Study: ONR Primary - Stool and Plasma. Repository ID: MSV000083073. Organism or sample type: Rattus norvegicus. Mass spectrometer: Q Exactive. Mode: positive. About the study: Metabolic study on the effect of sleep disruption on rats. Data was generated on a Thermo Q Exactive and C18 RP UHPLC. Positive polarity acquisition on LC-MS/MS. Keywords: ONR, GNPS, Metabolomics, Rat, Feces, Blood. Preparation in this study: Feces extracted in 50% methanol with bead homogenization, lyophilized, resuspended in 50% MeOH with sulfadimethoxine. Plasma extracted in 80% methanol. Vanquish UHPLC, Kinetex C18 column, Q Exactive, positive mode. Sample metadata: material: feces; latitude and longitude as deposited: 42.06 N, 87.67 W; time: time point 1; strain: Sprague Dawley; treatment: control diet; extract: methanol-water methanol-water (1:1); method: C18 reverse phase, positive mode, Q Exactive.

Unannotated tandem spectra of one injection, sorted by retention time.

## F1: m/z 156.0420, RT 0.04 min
55.9351  0.034
71.9534  0.020
72.9378  0.424
73.9381  0.026
74.0971  0.144
90.9482  0.189
92.9969  0.020
113.9639  0.560
114.9650  0.052
115.9640  0.058
130.0631  0.174
131.9742  0.380
132.9592  0.021
132.9760  0.024
156.0420  1.000

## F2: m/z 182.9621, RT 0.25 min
105.0036  0.037
116.9883  0.067
134.9988  0.879
135.9995  0.113
144.9830  0.059
153.0093  0.624
154.0101  0.074
158.0147  0.032
162.9936  1.000
163.9944  0.119
172.9772  0.111
176.0252  0.028

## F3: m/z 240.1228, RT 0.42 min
55.0550  0.162
70.0658  0.096
72.0814  0.059
83.0497  0.088
84.0813  0.363
86.0606  0.064
101.0601  0.308
110.0603  0.059
111.0442  0.070
112.0395  0.050
112.0759  0.119
121.0649  0.060
122.0603  0.066
126.0914  0.148
129.1022  0.053
130.0863  0.106
136.0756  0.071
139.0865  0.059
140.0341  1.000
140.0705  0.140
148.1121  0.056
162.0912  0.059
167.0702  0.214
175.1227  0.087
194.0801  0.053
204.1017  0.098
222.1117  0.114
240.1216  0.521

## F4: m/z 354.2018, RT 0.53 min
55.0549  0.021
70.0657  0.063
84.0449  0.022
84.0813  0.214
86.0966  0.028
101.0597  0.030
110.0713  0.028
112.0756  0.018
116.0704  0.020
122.0708  0.025
125.0707  0.021
128.0703  0.018
130.0862  0.092
136.0752  0.027
174.0912  0.068
182.0811  0.017
191.1179  0.044
192.1017  0.130
207.1118  0.033
225.1227  0.084
237.1218  0.018
264.1224  0.074
291.1698  0.450
292.1751  0.042
309.1808  0.143
310.2108  0.027
337.1759  0.079
354.2006  1.000

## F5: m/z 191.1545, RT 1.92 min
56.0502  0.034
84.0262  0.035
84.0813  0.045
139.9822  0.038
146.0602  0.855
146.0960  0.040
163.0577  0.069
167.9769  0.045
191.1543  1.000

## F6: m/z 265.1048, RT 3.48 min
70.0657  0.091
84.0813  0.128
120.0809  0.089
131.8964  0.053
180.0476  0.059
221.1140  0.104
235.8523  0.052
247.1333  0.076
265.1044  1.000

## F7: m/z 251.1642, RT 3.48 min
55.0552  0.063
59.9955  0.050
67.0551  0.117
69.0706  0.078
81.0705  0.196
84.0816  0.127
93.0704  0.142
95.0861  0.141
104.8609  0.074
107.0860  0.095
108.0375  0.066
109.1016  0.273
119.0852  0.105
121.1018  0.093
125.0962  0.302
131.0855  0.156
145.1020  0.078
147.1169  0.089
149.0964  0.112
165.9776  0.064
187.1478  0.337
205.1589  0.434
229.0783  0.060
233.1534  0.315
251.1629  1.000

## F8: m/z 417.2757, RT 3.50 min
70.0658  0.146
72.0814  0.118
83.0929  0.052
84.0814  0.174
86.0969  0.084
116.0708  0.105
254.0457  0.061
292.1874  0.057
292.7887  0.057
302.2752  0.056
417.2759  1.000

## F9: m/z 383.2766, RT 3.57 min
70.0659  0.059
72.0815  0.062
84.0811  0.110
86.0969  0.135
117.8762  0.050
147.0446  0.078
295.3342  0.067
309.0849  0.107
319.2634  0.069
337.0832  0.157
383.2764  1.000

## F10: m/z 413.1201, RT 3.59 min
70.0656  0.067
72.0814  0.058
84.0814  0.040
86.0969  0.070
97.0984  0.026
116.0708  0.037
167.0699  0.040
177.0549  0.068
189.0547  0.086
209.0809  0.082
395.2413  0.071
413.1209  1.000

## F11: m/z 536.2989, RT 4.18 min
62.0315  0.055
70.0658  0.132
73.0703  0.052
84.0448  0.088
130.0495  0.167
147.1171  0.058
259.3074  0.059
307.2410  0.112
335.2381  0.089
340.0251  0.073
423.1215  0.075
477.2118  0.069
536.3014  1.000

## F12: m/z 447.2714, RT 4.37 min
67.0589  0.059
69.9520  0.057
84.0814  0.084
86.0972  0.105
107.0858  0.057
173.1330  0.076
255.2066  0.068
447.2687  1.000

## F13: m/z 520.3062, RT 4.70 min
109.1016  0.049
119.0849  0.032
184.0729  0.033
436.3181  0.044
441.3437  0.035
447.2943  0.170
448.3007  0.066
520.3077  1.000

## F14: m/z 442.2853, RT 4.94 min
68.0880  0.041
81.0707  0.089
95.0859  0.150
107.0861  0.088
114.8454  0.046
119.0854  0.073
121.1015  0.057
122.8640  0.040
135.1174  0.053
145.1013  0.079
147.1168  0.098
149.1325  0.073
159.1171  0.112
161.1322  0.051
177.0547  0.050
187.1477  0.090
213.1644  0.047
302.1302  0.048
442.2837  1.000

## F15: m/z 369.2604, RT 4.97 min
72.0815  0.097
119.0866  0.058
129.1127  0.052
141.0570  0.052
234.8751  0.057
238.2823  0.057
334.3105  0.167
351.3375  0.134
369.2611  1.000

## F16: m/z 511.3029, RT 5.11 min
104.1073  0.093
121.1011  0.078
144.1694  0.085
184.0736  0.109
355.1854  0.091
411.2493  0.086
511.3023  1.000

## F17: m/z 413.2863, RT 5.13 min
81.0702  0.059
95.0859  0.052
109.1012  0.046
133.1016  0.054
195.0992  0.044
373.8221  0.048
395.2261  0.092
408.7467  0.050
413.2805  1.000

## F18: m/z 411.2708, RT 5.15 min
67.0549  0.054
69.0705  0.038
72.0816  0.119
95.0860  0.078
121.1013  0.091
123.1165  0.065
137.0962  0.051
187.1474  0.045
189.1647  0.046
353.1786  0.045
376.3212  0.117
393.3470  0.142
411.2720  1.000

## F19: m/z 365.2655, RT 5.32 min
59.9211  0.034
59.9606  0.029
72.0814  0.121
85.0186  0.037
123.1025  0.047
133.1174  0.043
348.2907  0.121
365.2665  1.000

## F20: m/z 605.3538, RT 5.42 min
58.0658  0.126
78.9036  0.027
86.0969  0.223
132.1017  0.035
158.1172  0.088
169.1334  0.076
174.0914  0.063
211.1703  0.025
214.1227  0.029
215.1382  0.050
243.1487  0.112
245.1861  0.032
259.1796  0.061
269.1640  0.041
287.1747  0.227
308.2079  0.027
333.1804  1.000
334.1839  0.099
361.1772  0.044
402.2395  0.043

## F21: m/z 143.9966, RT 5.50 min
56.9656  0.100
60.9584  0.026
62.9297  0.038
70.0132  0.074
79.0184  0.614
84.9602  0.982
88.0236  0.550
97.0081  0.103
97.0287  0.032
98.0604  0.021
102.9705  0.292
116.0021  0.029
120.0237  0.071
120.9811  0.130
121.9663  0.173
122.0193  1.000
128.0622  0.039
129.0696  0.026
134.0121  0.098
135.0076  0.022

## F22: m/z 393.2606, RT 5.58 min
53.9296  0.024
67.9132  0.028
85.0289  0.064
179.0334  0.127
197.0448  0.152
287.0910  0.110
299.0919  0.155
375.2486  0.046
393.2608  1.000

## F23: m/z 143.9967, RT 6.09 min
56.9656  0.123
62.9298  0.049
70.0132  0.061
79.0184  0.494
81.0148  0.024
84.9602  1.000
88.0237  0.471
97.0081  0.050
97.0290  0.030
102.9707  0.245
103.9556  0.022
116.0021  0.063
120.0236  0.058
120.9651  0.024
120.9810  0.114
121.9662  0.266
122.0194  0.561
125.9867  0.021
134.0124  0.058
138.9913  0.033

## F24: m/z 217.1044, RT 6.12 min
64.0160  0.048
73.1008  0.049
109.0650  0.060
112.1402  0.052
157.0254  0.103
173.1324  0.087
213.2732  0.070
217.1043  1.000

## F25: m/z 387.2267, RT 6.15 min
71.9149  0.033
74.0433  0.031
351.2502  1.000
352.2531  0.102
387.2251  0.107

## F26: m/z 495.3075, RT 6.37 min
58.0700  0.038
68.9524  0.042
76.0509  0.039
104.1074  0.386
161.8264  0.045
166.0427  0.051
184.0732  0.428
315.7977  0.045
343.1858  0.053
365.0545  0.053
477.2954  0.089
495.3066  1.000

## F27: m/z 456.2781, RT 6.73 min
59.9714  0.038
80.9484  1.000
91.8823  0.038
95.0859  0.124
107.0862  0.049
109.1011  0.049
119.0856  0.046
133.1018  0.049
135.1170  0.048
165.9212  0.039
170.1007  0.046
172.0403  0.046
201.1632  0.054
218.0456  0.179
280.0578  0.048
397.2449  0.049
415.2518  0.109
433.2618  0.552
434.2655  0.111
451.2732  0.461
452.2749  0.067
456.2721  0.492

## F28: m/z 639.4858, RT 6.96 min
321.2095  0.302
339.2202  1.000
340.2228  0.075
357.2308  0.764
358.2338  0.057
362.2364  0.025
375.2416  0.101
380.2465  0.043
639.4858  0.077

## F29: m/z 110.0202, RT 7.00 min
67.0549  0.095
67.9355  0.029
68.9433  0.034
72.9378  0.042
77.9992  0.038
81.0704  0.034
87.0045  1.000
88.0047  0.092
90.9483  0.029
96.0096  0.156
97.0098  0.093

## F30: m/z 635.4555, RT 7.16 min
337.2036  0.319
355.2151  1.000
356.2177  0.097
373.2245  0.153
422.1639  0.066
501.5058  0.061
554.7463  0.069

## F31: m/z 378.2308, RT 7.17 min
159.8115  0.064
337.2032  0.319
355.2152  1.000
373.2249  0.220

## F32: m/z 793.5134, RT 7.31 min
75.9471  0.026
217.0229  0.025
243.1623  0.031
269.8708  0.028
284.7649  0.028
319.1934  0.562
320.1986  0.053
337.2048  1.000
338.2088  0.079
355.2162  0.042
360.2217  0.039
393.2315  0.365
394.2369  0.035
429.2713  0.035
439.2361  0.071
473.8788  0.027
790.3741  0.037

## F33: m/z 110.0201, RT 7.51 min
55.0550  0.022
67.0549  0.130
67.9355  0.030
69.0706  0.043
72.9378  0.035
77.9991  0.031
81.0704  0.035
86.0070  0.035
87.0045  1.000
88.0047  0.136
90.9481  0.036
96.0097  0.227
97.0099  0.140

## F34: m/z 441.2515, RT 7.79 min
53.8965  0.054
57.9366  0.054
321.2092  0.267
339.2206  1.000
357.2294  0.137
395.2438  0.098

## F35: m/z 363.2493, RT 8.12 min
84.9070  0.046
90.9772  0.097
194.7738  0.042
203.9179  0.047
288.7490  0.043
333.2584  0.050
363.2503  1.000

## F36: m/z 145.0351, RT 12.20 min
84.9602  0.112
97.0080  0.079
102.9706  0.031
121.9663  0.107
122.0194  1.000
145.0352  0.045

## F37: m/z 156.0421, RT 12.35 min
72.9378  0.683
73.9382  0.035
74.0971  0.102
74.9381  0.041
90.9481  0.286
108.9585  0.083
113.9640  1.000
114.9659  0.070
115.9643  0.117
128.9509  0.026
130.0628  0.102
131.9744  0.652
132.9589  0.020
132.9760  0.061
133.9742  0.054
149.9850  0.023
156.0421  0.767
